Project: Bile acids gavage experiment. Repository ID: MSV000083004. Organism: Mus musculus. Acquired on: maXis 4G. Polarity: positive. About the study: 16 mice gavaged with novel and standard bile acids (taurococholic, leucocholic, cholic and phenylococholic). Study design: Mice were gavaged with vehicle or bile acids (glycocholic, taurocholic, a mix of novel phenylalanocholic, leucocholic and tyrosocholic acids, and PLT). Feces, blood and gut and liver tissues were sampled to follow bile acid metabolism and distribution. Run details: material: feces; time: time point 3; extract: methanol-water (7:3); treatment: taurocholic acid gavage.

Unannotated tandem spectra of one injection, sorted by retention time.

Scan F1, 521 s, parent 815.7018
89.0680 6
103.0802 6
117.0961 7
129.0995 8
133.0906 17
134.9951 6
143.0853 7
147.1036 15
159.1397 7
173.1217 6
177.1156 13
184.0499 9
184.0747 100
185.0773 8
191.1263 7
199.0943 16
207.1598 8
207.9922 10
213.1109 8
230.1500 5
271.1445 6
285.1752 5
311.2042 5
373.2139 5
395.1640 6
417.2487 10
428.2611 6
431.2545 7
441.9302 6
451.2572 6
461.2701 5
616.7744 8
622.3887 6
627.5269 5
653.3954 7
768.4958 5

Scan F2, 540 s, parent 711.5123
89.0649 5
101.0961 4
133.0833 9
147.1013 9
159.1409 9
165.1022 4
177.1149 13
191.1387 7
199.0942 10
205.1400 6
207.1752 6
213.1111 13
216.1324 10
221.1364 5
227.1289 4
243.1244 4
257.1301 5
324.6829 4
332.2654 4
337.2379 11
342.2087 6
356.2890 4
359.2892 6
373.2181 5
383.2206 5
387.2392 5
417.2447 5
431.2697 4
445.2686 5
533.3276 5
549.3286 5
563.3270 4
608.3670 4
651.3914 5
709.4578 5
711.5229 100

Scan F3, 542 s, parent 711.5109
87.0498 7
129.1090 8
133.0884 16
141.0935 6
145.1331 6
147.1030 14
159.1421 6
160.1448 6
161.1189 7
171.1190 6
173.1052 7
177.1131 12
180.1065 6
183.1078 7
191.1253 11
199.1004 21
213.1173 8
222.1559 7
227.1276 16
249.1655 12
263.2625 6
295.1195 7
311.1464 7
311.2039 6
315.1744 11
321.2359 6
337.2373 9
387.2412 9
529.9268 7
534.2894 8
563.7539 6
589.4053 6
621.3907 7
643.3211 6
659.4944 6
711.5164 100

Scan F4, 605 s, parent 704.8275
89.0656 14
117.0931 16
133.0882 31
147.1032 11
158.9652 12
175.1334 14
177.1129 13
186.1225 11
191.1265 18
193.1315 11
199.0906 11
226.9502 100
294.9335 12
342.2126 15
362.9247 58
389.2410 14
409.2608 14
430.9092 37
431.2665 15
438.2821 18
445.2762 12
447.2919 22
467.3065 11
469.2791 12
496.3244 12
547.3312 11
621.4082 12
635.4627 13
678.7805 13
679.1094 11
679.4606 11
681.4388 11
686.4272 13
694.4384 13
702.4510 34
702.7956 14

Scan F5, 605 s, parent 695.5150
101.0651 5
103.0820 4
135.0074 5
147.1033 12
158.9677 7
159.1386 8
181.0762 5
190.0808 5
199.0981 7
205.1211 5
213.1120 7
222.1572 6
226.9488 6
229.1597 5
236.1662 5
253.0616 4
255.1983 5
263.1709 5
276.0789 6
295.1538 5
305.1364 5
342.2073 5
365.2002 5
397.2688 5
406.2664 5
419.2502 8
444.8792 5
447.2776 7
464.8740 5
540.7806 7
611.3864 4
613.8960 5
693.4183 7
693.5012 9
693.7919 6
695.5189 100

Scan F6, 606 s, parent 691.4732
115.0864 25
123.0365 23
133.0870 18
147.0988 18
179.0737 17
191.1241 31
215.1442 22
216.9221 28
223.0894 17
227.1351 23
235.1548 18
277.1495 20
281.2480 23
284.9923 20
295.1209 17
297.1918 23
299.2585 19
357.2810 100
358.2765 19
362.2918 19
367.1841 20
367.2313 19
375.1423 21
397.3165 17
420.8891 26
459.8157 17
464.2952 19
465.2641 22
486.1798 19
539.8566 17
552.8506 18
555.4119 21
559.5172 40
561.3514 23
613.8804 18
689.5293 48

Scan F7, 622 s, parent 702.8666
135.0028 7
139.0716 7
147.1065 11
158.0969 6
158.9653 22
166.1106 8
175.0356 7
175.1306 7
177.1068 15
186.1246 6
209.0460 6
226.9495 100
240.9146 7
271.0839 8
291.2098 12
332.2191 6
362.9202 11
363.2050 6
369.7555 7
376.2077 6
381.1722 6
383.2252 7
389.2436 9
422.2679 6
462.9309 6
479.1523 6
498.9810 6
518.7688 6
563.3738 9
622.3779 6
632.3315 6
639.3058 8
640.4250 7
679.4592 13
699.5435 12
700.5653 8

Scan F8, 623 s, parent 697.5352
97.0662 4
137.1095 4
158.9634 6
169.0773 4
173.1237 4
177.1069 4
206.1358 5
209.1175 6
214.1560 4
216.1263 4
217.1830 4
222.1519 5
226.9544 16
227.2002 4
243.1224 4
250.1955 4
277.0974 4
286.9551 4
295.1982 4
299.6816 7
311.1405 6
337.8127 4
340.2747 4
357.2754 4
358.2833 5
362.9091 5
367.2304 5
385.2204 4
406.9710 4
443.7804 4
443.8093 4
454.3060 4
695.4048 5
695.5255 11
695.5869 4
697.5324 100

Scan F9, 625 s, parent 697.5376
89.0619 51
117.0952 56
162.0452 33
171.0962 37
176.9901 42
177.1124 66
178.0655 41
191.1349 44
218.9225 62
219.0564 36
221.1405 45
226.9478 100
238.1386 46
242.9259 52
246.0651 39
253.1068 58
254.9644 33
266.1901 47
270.9731 43
297.1183 35
315.2054 33
338.1892 34
355.2006 44
356.2663 41
382.8598 39
410.2441 36
433.9990 33
435.0375 36
494.2711 41
534.8909 34
559.4828 48
560.5207 72
569.4936 36
695.4210 49
695.4907 66
695.5513 81

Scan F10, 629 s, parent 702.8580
99.0861 10
101.1010 12
157.1270 8
158.1200 10
158.9680 12
172.1090 7
183.1042 7
191.7909 8
213.1012 10
217.0785 7
226.9512 100
228.8176 9
233.1719 8
291.2188 9
294.9423 29
298.9725 13
317.2401 8
322.1932 7
341.1509 9
362.9236 82
363.9359 8
379.7428 7
389.2500 19
397.1914 11
430.9142 65
447.2619 7
447.2915 7
474.4138 7
498.8900 7
503.3061 7
505.3501 7
506.3481 7
621.4159 9
679.4655 10
700.3848 7
701.3171 9

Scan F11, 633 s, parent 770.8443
101.0631 6
125.0563 5
133.0890 14
145.1214 10
148.1068 6
158.9665 12
164.1070 7
185.0803 6
191.0632 5
193.1311 7
205.7848 6
214.1582 6
226.9500 100
229.0902 5
235.1434 6
243.1250 8
251.1749 6
273.1830 5
294.9380 9
298.0188 7
301.1624 7
311.2047 5
362.9246 21
375.1363 6
387.2266 8
430.9147 28
441.1703 6
442.1985 6
443.3057 6
477.4064 6
493.3106 6
498.2531 6
511.3688 6
579.3524 7
701.4201 11
739.4918 7

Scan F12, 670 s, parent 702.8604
90.9822 14
115.1131 5
135.0050 8
158.9644 20
162.0513 7
175.0369 6
175.1290 6
179.0741 5
215.1391 5
226.9522 100
227.9577 6
235.1534 5
239.0882 7
273.1074 5
291.2003 6
294.9410 6
295.1491 8
295.9910 5
342.2206 8
350.8948 5
362.9215 28
367.2144 6
375.3184 5
389.1904 6
409.7071 5
419.2433 5
430.9103 13
497.1037 6
699.5566 5

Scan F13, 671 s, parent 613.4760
95.0908 3
123.0423 3
135.0040 22
147.1159 3
175.0328 6
176.0655 4
177.0733 3
181.0896 4
189.0481 3
205.0342 4
218.9175 3
226.9513 4
230.0411 3
270.9804 8
275.0094 3
283.2584 4
284.2586 3
296.1419 4
301.0944 3
311.2893 5
349.2023 3
407.2079 3
477.1853 3
611.3605 3
613.4772 100

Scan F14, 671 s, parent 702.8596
87.0500 4
101.1036 4
129.1058 4
132.9863 6
158.9628 11
162.0540 3
177.0854 3
191.0645 4
193.0809 3
197.0769 3
199.0958 4
206.1295 4
213.1157 5
226.9518 100
227.9497 4
233.1773 3
309.1629 4
325.1560 4
362.9276 15
369.0810 4
423.2923 3
430.9084 7
432.2697 4
447.2791 4
499.3816 3
509.2663 3
557.4840 4
635.4342 3
679.4639 3

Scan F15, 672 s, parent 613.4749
90.9824 5
123.0452 4
132.9906 3
135.0052 18
136.0137 4
158.9641 3
160.0414 3
163.0012 4
195.1042 4
200.9534 2
202.9904 3
205.0505 3
213.1026 3
255.2317 3
270.9756 8
271.9859 4
283.2586 4
307.1109 3
311.1905 3
321.2397 5
341.2056 2
353.0599 3
374.8218 3
393.1221 3
613.4789 100

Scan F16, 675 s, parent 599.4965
123.0391 9
124.0510 5
135.0063 15
149.0224 6
162.9950 5
175.0373 8
191.0280 6
194.0951 7
200.9544 5
226.9520 15
230.9301 7
255.1512 5
279.1546 9
295.1718 5
329.0302 5
357.2211 6
403.1695 5
461.2917 5
463.3057 5
533.2774 5
597.3061 5
597.4751 5
599.5021 100

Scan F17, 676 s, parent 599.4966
109.1075 3
120.0877 3
132.9905 3
133.0309 3
135.0039 10
137.0510 3
158.9675 11
169.0843 3
183.0908 3
189.0186 3
203.0347 4
218.1070 3
226.9537 8
240.9135 3
297.1622 3
326.8929 3
326.9897 3
330.8959 4
356.2151 4
366.1236 3
377.9008 3
398.1659 3
597.5010 3
599.4995 100

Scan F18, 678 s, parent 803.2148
90.9691 6
123.0431 5
135.0073 6
156.0791 5
158.9652 25
165.1023 6
173.0954 5
194.1231 5
215.1533 5
223.1432 7
226.9527 100
227.9577 6
235.1723 5
257.1291 5
264.1840 5
266.2618 5
281.1328 7
288.9146 5
302.2087 8
302.7129 5
312.0852 5
317.1002 5
334.9316 7
352.8889 5
355.1309 5
362.9257 6
397.0487 5
409.2612 8
409.7629 5
417.2356 5
430.9145 7
498.8910 12
583.1891 5
599.5103 5
671.6032 6
801.6179 6

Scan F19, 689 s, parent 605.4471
132.9909 5
165.0921 5
197.0775 5
209.0812 5
230.9844 6
237.1018 5
295.1519 5
307.1654 5
309.1688 6
311.1432 5
316.2297 5
321.1259 5
325.2140 10
341.2076 5
351.1726 5
537.2820 5
605.4521 100

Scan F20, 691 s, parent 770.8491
89.0676 6
90.9866 6
119.0896 7
138.0634 8
159.1377 7
177.0945 5
179.0710 6
181.0828 8
193.0807 6
205.1230 6
210.9911 6
211.0810 7
226.9517 100
245.1553 7
264.1226 5
270.9764 6
281.1430 7
290.1850 6
295.1541 9
295.9415 6
297.0960 7
317.1835 9
319.1224 6
337.2028 6
362.9234 32
363.1714 8
367.2121 5
399.1828 5
423.2589 7
427.2358 5
430.9227 21
444.9279 6
637.4066 5
699.4902 8

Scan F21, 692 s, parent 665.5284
90.9829 4
115.0404 6
158.9660 7
168.9786 3
193.0887 3
194.0871 3
205.0500 4
207.0922 3
223.0996 4
226.9602 9
256.9744 6
258.9846 3
264.0888 3
311.2929 18
323.1406 4
324.8882 3
325.2058 4
325.2376 7
329.0922 3
331.1718 3
335.2522 6
353.2417 3
354.2590 5
367.1361 3
377.2995 4
395.1749 6
409.2351 3
518.3922 4
574.4850 4
600.4967 4
621.3353 3
663.4218 3
665.5275 100

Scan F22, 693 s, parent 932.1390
117.0944 21
206.1426 14
209.0828 14
215.1405 17
226.9523 71
270.9778 37
271.1124 24
273.1878 20
294.9373 17
314.9963 15
327.1739 15
351.1712 20
352.8922 17
353.1520 29
353.2245 18
362.9270 40
425.2129 15
430.9155 37
439.2396 19
498.8941 17
587.5596 16
599.5118 14
665.5302 100
666.5230 19
752.4826 14
795.0244 14
927.6948 17
928.7847 17
929.2243 50
929.4455 14
929.5074 17
929.6276 22
929.6774 56
929.7410 27
929.8000 21
930.2206 68

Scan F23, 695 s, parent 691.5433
123.0437 5
135.0034 5
149.0216 4
153.0386 5
158.9617 5
159.0418 5
162.0484 5
178.1103 5
193.0817 4
195.1041 6
225.0738 4
226.9548 16
235.0901 5
237.1084 7
239.0659 4
275.1911 5
279.1232 6
284.9919 11
325.1598 4
339.1356 4
349.2142 6
353.2629 6
354.2631 5
361.2773 7
362.9304 5
365.2035 4
371.1876 4
417.1447 5
419.1723 5
445.2374 4
552.0002 5
556.9635 4
688.3811 4
689.5580 8
691.5493 100

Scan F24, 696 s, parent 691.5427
89.0650 1
103.0812 2
115.0394 2
117.0957 1
135.0035 2
151.0465 2
158.9667 1
160.0434 1
163.0225 1
165.0800 2
173.1167 2
216.9189 2
226.9484 4
251.1254 3
263.1329 2
271.0596 1
271.1172 2
271.1444 1
296.1635 2
297.0991 1
297.1736 1
307.1497 2
309.0855 1
311.2922 1
325.1623 2
351.0799 2
353.2611 10
354.2743 2
361.2719 1
388.9141 1
395.2039 1
421.1809 1
463.0570 1
468.3165 1
614.5383 1
691.5438 100

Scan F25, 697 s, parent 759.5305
87.0493 4
139.0725 4
158.9650 7
175.1334 5
177.1017 4
200.9512 5
221.1131 4
226.9460 13
227.1220 9
261.1421 5
281.9962 5
284.9906 5
285.0309 5
285.1168 4
293.1296 5
353.2565 6
382.0667 4
383.1867 4
399.2483 4
420.8980 5
420.9973 4
435.3168 4
436.2976 4
437.2007 4
439.2807 5
485.2220 5
487.3495 5
505.3318 4
515.4520 4
560.8594 4
616.2631 5
691.5449 100
692.5502 59
693.5522 11
755.6415 4

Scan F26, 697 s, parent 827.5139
90.9798 4
107.0727 5
124.0968 4
171.1230 4
203.1624 4
221.1701 3
226.9487 13
227.1330 5
256.9669 4
265.1392 4
267.1221 5
268.1194 4
275.2752 4
286.0377 4
300.9734 4
353.2643 6
362.9204 4
366.1947 4
400.9501 3
411.2198 4
455.2694 4
479.2481 4
481.0951 4
519.2944 4
556.3197 4
691.5461 100
692.5494 33
693.5410 7
697.6599 4
761.5490 6
803.9109 3
825.6732 11

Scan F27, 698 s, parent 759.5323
123.0459 4
158.9619 3
211.1056 4
215.1423 4
226.9464 13
234.1213 3
235.1519 3
251.1228 4
267.1207 3
270.9773 5
284.9500 3
298.1714 3
312.0391 4
353.2648 5
355.0284 3
362.9225 3
366.1405 4
417.2376 5
422.8425 4
430.1790 3
444.9630 3
455.2218 3
465.3200 4
467.3070 7
487.4081 3
541.2675 3
543.3567 3
555.0905 3
577.3646 3
583.8906 3
691.5389 100
692.5413 40
693.5509 17
694.5286 4
757.3140 4
757.5916 3

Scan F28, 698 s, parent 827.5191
115.1113 3
137.0682 4
158.9709 4
173.0824 4
199.0255 3
205.1389 4
226.9491 15
228.9546 4
231.1462 4
237.1032 4
270.9739 7
286.0392 4
293.1261 4
331.0239 3
335.1939 4
353.0132 5
367.1675 8
369.1819 7
376.0533 3
391.7574 3
420.8909 5
431.2534 4
466.8978 4
474.3004 6
511.3458 4
529.2501 4
533.3156 4
670.4789 4
691.5455 100
692.5415 34
693.5369 6
761.5530 7
784.5422 4

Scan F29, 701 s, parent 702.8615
153.1002 5
180.1084 5
189.1735 8
223.2010 6
226.9510 100
244.1615 6
251.1224 6
253.1457 6
294.9323 10
296.9883 6
303.2039 7
331.0645 7
362.9208 37
397.2126 5
427.1937 5
430.9056 19
480.2604 6
496.2154 5
523.2391 5
614.8994 6
639.4517 6
685.0468 6
700.6319 6

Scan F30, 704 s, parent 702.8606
158.9680 8
163.0003 6
168.0421 6
173.1588 5
176.0676 6
199.0296 7
221.0349 5
226.9495 100
247.0583 6
251.1225 6
261.0817 5
294.9399 8
296.9928 6
317.0628 5
362.9235 13
365.0005 5
418.3216 5
425.1980 5
430.9084 15
431.2766 5
431.9818 5
443.3014 5
450.0688 6
499.3334 5
533.2294 5
560.7586 5
644.5903 6
671.3665 5

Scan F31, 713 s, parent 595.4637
90.9800 3
123.0429 6
135.0038 4
137.0620 4
158.9658 8
176.0665 2
177.0907 2
179.0679 4
183.0635 2
195.0980 2
200.9566 2
209.1161 2
223.0924 4
226.9516 10
235.1323 4
237.1095 4
251.1200 2
252.9636 2
253.1045 2
253.1405 2
256.9062 2
293.1377 2
295.1519 6
309.1708 2
310.3070 2
312.3182 2
321.1502 2
323.1440 6
325.1612 2
325.2078 2
327.3326 2
337.1714 2
351.1747 2
393.1490 2
593.3422 2
595.4661 100

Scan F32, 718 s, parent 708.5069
123.0457 7
158.9631 5
176.0680 6
193.0865 5
195.1001 5
197.0840 5
226.9495 16
261.1408 6
298.9695 13
307.0210 5
313.1541 8
318.2119 6
324.8994 5
333.1925 7
353.1463 5
409.1770 6
420.3096 5
425.2153 6
439.2016 8
455.9975 6
495.2602 65
496.2717 18
505.4025 6
524.9136 5
551.3253 100
552.2518 7
552.3303 41
553.3284 8
607.3875 83
608.3983 45
609.3285 6
609.3929 15
640.4968 11
663.4490 95
664.4470 37
665.4547 10

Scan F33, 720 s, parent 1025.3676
100.9633 4
137.0593 6
158.9638 4
178.1033 4
225.0694 4
226.9512 100
227.9540 7
259.0910 4
267.1208 5
359.1724 5
360.1741 4
361.2270 9
361.2759 8
362.9312 16
363.1905 11
363.2345 11
364.2309 4
365.1466 18
365.1886 21
365.2268 6
365.2631 5
366.1664 8
367.1778 16
615.5751 6
672.9506 5
954.8711 5
959.5120 4

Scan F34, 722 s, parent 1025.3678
137.0633 7
158.9673 9
162.0492 7
193.0821 7
196.0677 5
197.0759 9
209.1558 9
219.0883 6
226.9520 100
275.1767 6
300.0724 7
319.1916 6
362.9193 17
363.1965 16
363.2402 6
365.1542 16
365.1957 6
365.2592 7
367.1683 17
367.2050 9
368.1845 10
398.0723 6
448.9574 5
885.4945 5

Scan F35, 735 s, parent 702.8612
124.0939 5
134.0240 4
135.0051 4
139.0436 4
158.9669 19
163.1471 5
176.0658 6
226.9072 5
226.9525 100
230.9886 4
231.0459 6
231.1062 5
237.1166 7
239.1174 4
242.9118 4
249.1457 5
261.0781 5
270.9789 8
281.1415 5
295.1477 4
298.9709 6
310.1730 4
311.1555 4
335.1744 4
360.9456 4
362.9295 10
401.1871 6
403.2180 4
405.1797 8
407.3169 4
451.3425 5
477.3113 4
551.2802 4
630.5460 4

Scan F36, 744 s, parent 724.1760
115.0796 5
133.0860 5
135.0048 11
179.0704 4
215.1365 8
226.9510 14
235.1178 5
238.9961 4
265.1430 5
267.1263 5
267.1727 4
270.9710 5
294.9556 4
339.1345 5
377.2533 4
380.9548 6
383.0540 4
384.9604 4
385.2386 4
386.2823 4
390.2491 4
395.1575 5
423.1978 4
433.2335 4
455.2555 6
517.9675 5
520.9221 4
521.2229 5
533.3373 7
607.3563 5
663.4556 6
685.0125 4
685.3660 10
685.4359 100
686.4356 29
687.4480 6

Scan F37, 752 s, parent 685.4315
103.0200 7
107.0714 4
123.0414 4
158.9617 6
173.0211 4
177.0950 4
179.0716 3
193.0791 6
226.9551 8
227.9884 4
233.1070 3
238.1320 3
249.0823 3
275.0541 4
295.1339 3
305.1412 3
343.2283 4
344.0084 3
345.9714 3
469.2469 3
479.2963 4
481.2543 3
482.2341 3
683.6520 4
685.4318 100

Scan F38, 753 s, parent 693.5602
123.0460 3
135.0039 6
135.0903 3
148.0960 5
149.0160 4
149.1051 3
158.9665 3
163.0766 3
176.0638 7
180.0815 4
187.1424 3
207.1403 3
222.1214 4
226.9522 7
237.0760 4
251.1304 6
253.1163 4
270.9887 3
271.9840 4
277.1042 3
277.1521 3
285.0355 4
299.1604 3
312.0446 4
320.9810 3
327.3358 5
332.8670 3
333.1718 3
353.2633 20
355.1139 4
380.1168 3
419.1967 4
420.1879 4
445.2924 3
487.1153 3
693.5628 100

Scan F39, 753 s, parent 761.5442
101.0741 5
122.0393 5
122.0698 5
123.0427 8
145.0821 5
166.0575 4
168.9862 6
177.0985 5
226.9528 28
237.0696 5
245.0006 5
254.1104 5
296.1679 5
322.1820 6
337.1151 5
339.1612 5
354.9912 5
355.1763 5
372.9764 5
386.2479 5
391.2050 4
403.2058 5
424.7811 4
450.3393 6
475.1946 5
494.2809 4
502.9825 5
667.4437 5
693.5606 100
694.4939 5
694.5633 51
695.5604 10
697.6505 5

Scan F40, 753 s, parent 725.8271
159.1486 5
177.1247 7
188.9748 4
195.1136 5
226.9595 11
228.8200 4
251.0956 6
253.1515 4
272.9778 5
279.2144 4
293.1423 7
303.0826 4
315.0074 6
317.0632 4
393.0653 4
451.1476 6
455.2201 6
459.2281 4
505.3810 5
607.3777 4
655.3779 4
685.4410 100
686.4445 31
687.4456 5
700.0079 5
703.4471 4
